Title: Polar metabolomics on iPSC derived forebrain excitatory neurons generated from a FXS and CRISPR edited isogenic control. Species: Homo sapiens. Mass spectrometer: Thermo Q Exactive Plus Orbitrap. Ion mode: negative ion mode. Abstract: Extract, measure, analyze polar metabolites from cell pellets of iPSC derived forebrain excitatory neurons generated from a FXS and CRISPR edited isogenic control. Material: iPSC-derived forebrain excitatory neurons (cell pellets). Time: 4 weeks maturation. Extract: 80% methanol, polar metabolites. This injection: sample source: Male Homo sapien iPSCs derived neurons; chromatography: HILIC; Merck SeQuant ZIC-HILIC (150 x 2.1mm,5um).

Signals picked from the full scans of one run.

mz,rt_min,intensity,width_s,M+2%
166.053,0.21,1.3e6,23,-
116.927,0.23,5.2e5,98,-
94.979,0.33,8.0e5,50,-
134.046,0.47,4.4e5,10,-
117.020,0.55,2.7e5,20,-
106.040,0.64,1.4e7,16,-
107.035,0.67,7.0e6,26,-
134.046,0.71,4.3e5,10,-
134.046,0.81,4.7e5,19,-
166.053,1.03,1.3e6,17,-
106.040,1.08,1.3e7,25,-
83.024,1.20,3.8e6,68,-
117.020,1.20,3.1e5,15,-
166.053,1.30,1.2e6,6,-
134.046,1.30,4.4e5,20,-
106.040,1.32,1.2e7,7,-
166.053,1.42,1.3e6,38,-
106.040,1.44,1.5e7,12,-
107.035,1.44,7.3e6,84,-
123.055,1.44,8.5e5,133,-
94.979,1.49,7.5e5,101,-
117.020,1.59,2.8e5,20,-
134.035,1.64,1.5e6,141,-
99.019,1.64,6.2e5,110,-
91.029,1.66,2.1e6,96,-
885.552,1.86,1.6e6,7,-
838.562,1.86,1.1e6,9,26
810.531,1.86,9.8e5,7,-
788.547,1.86,7.7e5,9,16
836.546,1.86,6.7e5,7,-
812.545,1.86,4.9e5,7,23
883.536,1.86,4.6e5,9,-
786.531,1.86,4.2e5,9,-
485.283,1.88,3.9e6,10,6
421.227,1.88,5.2e5,8,-
748.530,1.88,4.3e5,10,-
760.515,1.88,3.5e5,9,-
474.286,1.88,3.2e5,9,-
325.184,1.88,3.1e6,9,4
265.148,1.88,2.2e6,8,6
